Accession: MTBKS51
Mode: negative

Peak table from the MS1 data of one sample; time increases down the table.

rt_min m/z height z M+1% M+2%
15.42 1025.573 2.2e1 - - -
15.42 955.604 2.2e1 - - -
15.42 144.917 2.0e1 - - -
15.43 683.521 7.0e1 - - -
15.43 645.527 1.4e1 - - -
15.43 996.571 1.4e1 - - -
15.43 201.855 1.3e1 - - -
15.44 117.926 6.4e1 - - -
15.44 437.345 3.3e1 - - -
15.44 940.614 3.1e1 - - -
15.44 639.512 1.8e1 - - -
15.45 670.514 3.6e1 - - -
15.45 113.926 2.9e1 - - -
15.45 779.619 2.6e1 - - -
15.45 845.600 2.5e1 - - -
15.45 264.166 2.3e1 - - -
15.45 986.592 1.9e1 - - -
15.45 795.616 1.9e1 - - -
15.46 162.837 3.9e1 - - -
15.46 483.340 3.1e1 - - -
15.46 629.436 2.6e1 - - -
15.46 705.551 1.3e1 - - -
15.47 628.442 6.4e1 - - -
15.47 978.589 3.2e1 - - -
15.47 929.689 3.1e1 - - -
15.47 957.595 2.4e1 - - -
15.47 922.633 1.2e1 - - -
15.47 406.270 6.7e1 - - -
15.47 669.511 6.2e1 - - -
15.47 917.688 5.1e1 - - -
15.47 886.686 4.3e1 - - -
15.47 979.596 3.9e1 - - -
15.47 977.598 3.7e1 - - -
15.47 900.664 3.7e1 - - -
15.47 1010.568 1.2e1 - - -
15.48 197.807 5.4e1 - - -
15.48 697.496 5.3e1 - - -
15.48 136.891 4.9e1 - - -
15.48 174.826 4.3e1 - - -
15.48 905.709 2.7e1 - - -
15.48 114.936 2.3e1 - - -
15.48 1048.539 2.0e1 1 95 -
15.48 993.551 1.7e1 - - -
15.48 1021.753 1.3e1 - - -
15.49 1015.559 4.3e1 - - -
15.49 932.690 1.3e1 - - -
15.49 600.449 1.3e1 - - -
15.50 940.599 3.9e1 - - -
15.50 831.622 3.4e1 1 56 -
15.50 925.227 2.3e1 - - -
15.50 1059.542 1.4e1 - - -
15.51 976.566 3.6e1 - - -
15.51 832.608 1.7e1 - - -
15.52 197.806 6.1e1 - - -
15.52 976.581 3.5e1 - - -
15.52 955.591 1.9e1 - - -
15.53 919.666 4.7e1 - - -
15.53 909.661 1.9e1 - - -
15.53 144.922 1.9e1 - - -
15.53 164.838 3.4e1 - - -
15.53 114.932 2.0e1 - - -
15.53 1076.531 1.7e1 - - -
15.54 451.329 5.2e1 - - -
15.54 845.614 3.8e1 - - -
15.54 978.575 3.2e1 - - -
15.54 793.598 3.1e1 - - -
15.54 495.114 2.9e1 - - -
15.54 846.600 2.4e1 - - -
15.54 208.823 2.3e1 - - -
15.54 321.214 2.1e1 - - -
15.54 949.638 2.1e1 - - -
15.54 1070.501 1.7e1 - - -
15.54 155.868 1.3e1 - - -
15.55 1045.554 1.7e1 - - -
15.55 176.827 1.5e1 - - -
15.55 999.593 1.0e1 - - -
15.56 1015.567 5.4e1 - - -
15.56 983.603 2.2e1 - - -
15.56 125.930 2.0e1 - - -
15.56 216.855 1.9e1 - - -
15.57 437.337 3.3e1 - - -
15.57 942.619 2.1e1 - - -
15.57 118.902 1.6e1 - - -
15.57 725.481 1.6e1 - - -
15.58 465.338 6.0e1 - - -
15.58 113.928 2.3e1 - - -
15.58 685.507 4.1e1 - - -
15.58 174.831 4.0e1 - - -
15.58 219.842 3.4e1 - - -
15.58 655.491 3.2e1 - - -
15.58 872.653 3.0e1 - - -
15.58 846.616 2.7e1 - - -
15.58 937.619 2.5e1 - - -
15.58 905.677 2.5e1 - - -
15.58 527.448 1.8e1 - - -
15.58 996.589 1.4e1 - - -
15.58 710.561 1.3e1 - - -
15.59 172.831 6.8e1 - - -
15.59 481.333 3.8e1 - - -
15.59 483.341 3.2e1 - - -
15.59 982.581 2.3e1 - - -
15.59 923.658 2.1e1 - - -
15.60 899.651 5.8e1 1 64 -
15.60 200.858 4.1e1 - - -
15.60 925.636 1.7e1 - - -
15.61 669.504 5.9e1 - - -
15.61 136.888 5.1e1 - - -
15.61 871.655 4.9e1 - - -
15.61 987.582 2.7e1 - - -
15.61 944.629 2.4e1 - - -
15.61 946.660 2.3e1 - - -
15.61 700.511 2.1e1 - - -
15.61 118.927 1.8e1 - - -
15.62 697.499 5.1e1 - - -
15.62 628.446 3.2e1 - - -
15.62 395.263 2.8e1 - - -
15.62 1041.539 2.6e1 - - -
15.62 114.936 2.3e1 - - -
15.62 883.650 1.9e1 - - -
15.62 125.873 1.8e1 - - -
15.62 1062.496 1.8e1 - - -
15.62 1011.550 1.6e1 - - -
15.62 308.751 1.5e1 - - -
15.62 1060.531 1.5e1 - - -
15.63 684.518 5.4e1 - - -
15.63 979.587 4.3e1 - - -
15.63 985.585 3.2e1 - - -
15.63 765.626 1.6e1 - - -
15.63 693.560 1.2e1 - - -
15.64 685.479 5.4e1 - - -
15.64 920.665 3.4e1 - - -
15.64 929.689 2.8e1 - - -
15.64 933.651 2.0e1 - - -
15.64 1030.545 2.0e1 - - -
15.64 135.894 1.7e1 - - -
15.64 779.634 3.8e1 - - -
15.64 891.693 3.2e1 - - -
15.64 101.930 2.8e1 - - -
15.64 1044.558 2.6e1 - - -
15.64 947.632 2.1e1 - - -
15.65 1015.563 5.4e1 - - -
15.65 293.178 4.4e1 - - -
15.65 234.823 2.4e1 - - -
15.65 1051.514 2.1e1 - - -
15.65 411.255 1.7e1 - - -
15.66 900.665 5.1e1 - - -
15.66 779.618 2.8e1 - - -
15.66 667.517 2.6e1 - - -
15.67 481.328 5.7e1 - - -
15.67 479.356 3.8e1 - - -
15.67 132.867 1.8e1 - - -
15.67 656.483 1.8e1 - - -
15.68 669.516 5.6e1 - - -
15.68 976.579 4.9e1 - - -
15.68 453.322 2.0e1 - - -
15.69 485.284 5.2e1 - - -
15.69 685.517 4.9e1 - - -
15.69 199.852 4.5e1 - - -
15.69 168.838 3.9e1 - - -
15.69 872.668 3.8e1 - - -
15.69 981.586 3.0e1 - - -
15.69 1065.509 1.6e1 - - -
15.69 847.621 1.6e1 - - -
15.70 210.820 1.1e1 - - -
15.71 920.678 3.5e1 - - -
15.71 944.641 3.3e1 - - -
15.71 1045.530 2.5e1 - - -
15.71 725.493 2.4e1 - - -
15.71 910.685 1.8e1 - - -
15.71 998.554 1.6e1 - - -
15.72 1017.567 2.7e1 - - -
15.72 395.258 2.7e1 - - -
15.72 925.227 1.8e1 - - -
15.73 845.601 5.1e1 - - -
15.73 216.850 2.0e1 - - -
15.74 117.927 5.5e1 - - -
15.74 929.678 5.2e1 - - -
15.74 264.165 2.0e1 - - -
15.74 1025.548 1.9e1 - - -
15.75 845.620 5.0e1 - - -
15.75 941.611 3.5e1 - - -
15.75 671.491 2.9e1 - - -
15.75 144.924 2.3e1 - - -
15.75 114.936 1.8e1 - - -
15.75 1049.517 2.8e1 - - -
15.75 482.333 2.7e1 - - -
15.75 241.793 1.9e1 - - -
15.76 920.682 4.5e1 - - -
15.76 779.628 4.1e1 - - -
15.76 200.860 3.9e1 - - -
15.76 1000.570 1.8e1 - - -
15.77 172.834 5.1e1 - - -
15.77 875.662 3.4e1 - - -
15.77 936.625 2.4e1 - - -
15.77 1047.556 1.7e1 - - -
15.78 905.683 4.3e1 - - -
15.78 990.561 3.9e1 - - -
15.78 1048.536 3.0e1 - - -
15.78 101.930 2.7e1 - - -
15.78 782.407 1.2e1 - - -
15.79 979.588 5.3e1 1 52 -
15.79 509.335 5.1e1 - - -
15.79 918.683 3.2e1 - - -
15.79 988.598 3.0e1 - - -
15.79 933.651 2.4e1 - - -
15.79 135.897 1.9e1 - - -
15.80 1060.519 1.8e1 - - -
15.80 219.846 6.5e1 - - -
15.80 977.577 6.2e1 - - -
15.80 900.655 5.9e1 - - -
15.80 200.856 5.1e1 - - -
15.80 699.498 5.0e1 1 43 -
15.80 831.626 4.4e1 - - -
15.80 931.689 4.1e1 - - -
15.80 234.819 2.9e1 - - -
15.80 946.652 2.5e1 - - -
15.80 113.928 2.3e1 - - -
15.80 1021.718 2.2e1 - - -
15.80 778.428 1.9e1 - - -
15.81 1062.525 3.6e1 - - -
15.81 905.665 3.5e1 - - -
15.81 996.559 2.9e1 - - -
15.81 1055.587 1.9e1 - - -
15.81 1058.534 1.5e1 - - -
15.82 496.106 5.6e1 - - -
15.82 872.660 4.7e1 - - -
15.82 1041.558 4.2e1 - - -
15.82 985.570 2.9e1 - - -
15.82 125.928 2.4e1 - - -
15.83 496.098 5.7e1 - - -
15.83 886.676 4.8e1 - - -
15.83 930.665 3.4e1 - - -
15.84 779.641 4.9e1 - - -
15.84 355.155 4.5e1 - - -
15.84 495.101 4.1e1 - - -
15.84 1040.562 3.5e1 - - -
15.84 780.620 3.2e1 - - -
15.84 794.602 2.6e1 - - -
15.84 1032.545 1.6e1 - - -
15.84 442.154 1.5e1 - - -
15.85 978.582 4.5e1 - - -
15.85 940.605 4.4e1 - - -
15.85 1017.555 3.1e1 - - -
15.85 714.181 1.6e1 - - -
15.85 457.315 1.5e1 - - -
15.86 976.585 6.9e1 - - -
15.86 481.335 5.0e1 - - -
15.86 909.670 3.5e1 - - -
15.86 925.645 3.1e1 - - -
15.86 174.830 3.0e1 - - -
15.86 933.641 2.5e1 - - -
15.86 811.398 1.8e1 - - -
15.86 1050.540 3.7e1 - - -
15.86 410.271 2.8e1 - - -
15.86 495.110 2.8e1 - - -
15.86 996.604 2.5e1 - - -
15.86 675.535 1.1e1 - - -
15.87 793.615 4.2e1 - - -
15.87 153.869 2.7e1 - - -
15.87 702.521 2.6e1 - - -
15.87 924.669 1.8e1 - - -
15.87 972.660 1.6e1 - - -
15.88 1029.539 7.0e1 1 53 -
15.88 697.489 6.5e1 - - -
15.88 846.620 6.0e1 - - -
15.88 164.838 4.4e1 - - -
15.88 780.645 3.0e1 - - -
15.88 325.183 2.8e1 - - -
15.88 668.536 2.2e1 - - -
15.89 847.604 2.5e1 - - -
15.89 954.592 2.5e1 - - -
15.89 299.260 2.1e1 - - -
15.89 1045.528 1.9e1 - - -
15.89 114.932 1.8e1 - - -
15.89 1070.530 1.7e1 - - -
15.89 932.687 1.6e1 - - -
15.89 599.393 1.3e1 - - -
15.90 495.341 6.0e1 - - -
15.90 886.667 5.9e1 - - -
15.90 831.624 4.6e1 - - -
15.90 1049.559 2.9e1 - - -
15.90 486.295 1.9e1 - - -
15.90 714.500 1.7e1 - - -
15.91 466.343 3.3e1 - - -
15.91 913.675 3.3e1 - - -
15.91 944.659 3.2e1 - - -
15.91 938.620 2.0e1 - - -
15.91 123.903 1.8e1 - - -
15.91 155.862 1.7e1 - - -
15.91 1068.540 1.7e1 - - -
15.91 219.844 6.2e1 - - -
15.91 711.499 2.6e1 - - -
15.91 241.801 1.9e1 - - -
15.92 943.632 4.7e1 - - -
15.92 437.342 4.2e1 - - -
15.92 101.932 3.1e1 - - -
15.92 936.621 2.0e1 - - -
15.92 491.356 1.6e1 - - -
15.93 977.579 5.6e1 - - -
15.93 199.849 4.8e1 - - -
15.93 1040.540 3.2e1 - - -
15.93 981.578 2.8e1 - - -
15.93 999.551 2.3e1 - - -
15.93 201.841 2.2e1 - - -
15.93 934.668 2.0e1 - - -
15.93 1033.554 1.7e1 - - -
15.93 960.628 1.3e1 - - -
15.94 885.675 6.8e1 - - -
15.94 808.386 3.9e1 - - -
15.94 931.689 3.5e1 - - -
15.94 1024.549 2.3e1 - - -
15.94 264.166 2.3e1 - - -
15.94 702.524 2.1e1 - - -
15.94 1038.555 1.6e1 - - -
15.95 810.398 3.5e1 - - -
15.95 1021.715 3.0e1 - - -
15.95 641.431 2.8e1 - - -
15.95 719.547 1.6e1 - - -
15.96 567.239 2.6e1 - - -
15.97 831.620 4.6e1 - - -
15.97 921.669 3.6e1 - - -
15.97 499.360 4.2e1 - - -
15.97 172.830 3.3e1 - - -
15.97 1043.548 2.9e1 - - -
15.97 795.601 2.8e1 - - -
15.98 555.419 2.3e1 - - -
15.98 599.428 1.6e1 - - -
15.98 912.645 1.2e1 - - -
15.99 929.685 5.9e1 1 74 -
15.99 481.334 5.9e1 - - -
15.99 485.280 5.0e1 - - -
15.99 940.619 3.8e1 - - -
15.99 811.379 1.9e1 - - -
16.00 872.666 5.9e1 - - -
16.00 945.634 4.2e1 - - -
16.00 979.580 4.0e1 - - -
16.00 1052.522 3.0e1 - - -
16.00 925.249 2.2e1 - - -
16.00 927.662 1.9e1 - - -
16.00 939.620 1.7e1 - - -
16.00 1032.540 1.3e1 - - -
16.01 976.564 5.8e1 - - -
16.01 1048.538 3.8e1 - - -
16.01 1040.551 3.7e1 - - -
16.01 985.598 2.0e1 - - -
16.01 772.427 1.9e1 - - -
16.01 1063.484 1.9e1 - - -
16.01 264.170 1.8e1 - - -
16.02 395.289 6.7e1 - - -
16.02 918.678 3.7e1 - - -
16.02 698.509 3.5e1 - - -
16.02 153.867 3.3e1 - - -
16.02 325.188 2.8e1 - - -
16.02 1006.603 1.9e1 - - -
16.02 1016.558 5.1e1 - - -
16.02 200.859 4.6e1 - - -
16.02 407.268 2.7e1 - - -
16.02 981.593 2.5e1 - - -
16.02 349.242 1.6e1 - - -
16.03 833.626 2.3e1 - - -
16.03 1010.586 1.8e1 - - -
16.04 221.839 5.2e1 - - -
16.04 978.585 4.6e1 - - -
16.04 781.642 3.5e1 - - -
16.04 113.925 3.1e1 - - -
16.04 700.510 3.0e1 - - -
16.04 932.681 2.9e1 - - -
16.04 994.603 2.8e1 - - -
16.04 1046.546 2.4e1 - - -
16.04 114.936 2.3e1 - - -
16.04 1039.550 2.2e1 - - -
16.04 926.667 1.6e1 - - -
16.05 494.102 4.8e1 - - -
16.05 780.373 3.2e1 - - -
16.05 321.219 2.4e1 - - -
16.05 883.657 2.0e1 - - -
16.05 970.641 1.9e1 - - -
16.05 438.343 1.4e1 - - -
16.06 989.580 2.4e1 - - -
16.07 900.666 6.8e1 - - -
16.07 923.646 4.5e1 - - -
16.07 811.377 3.0e1 - - -
16.07 125.928 2.5e1 - - -
16.07 942.625 2.4e1 - - -
16.07 241.792 2.0e1 - - -
16.07 768.650 1.3e1 - - -
16.07 843.606 1.2e1 - - -
16.08 424.380 6.5e1 - - -
16.08 846.626 6.0e1 - - -
16.08 976.586 6.0e1 1 85 -
16.08 199.849 3.2e1 - - -
16.08 959.609 2.6e1 - - -
16.08 125.871 2.0e1 - - -
16.08 737.562 1.9e1 - - -
16.08 492.105 4.3e1 - - -
16.08 101.930 2.6e1 - - -
16.08 1024.553 2.3e1 - - -
16.09 164.838 5.1e1 - - -
16.09 657.517 3.6e1 - - -
16.09 925.648 3.2e1 - - -
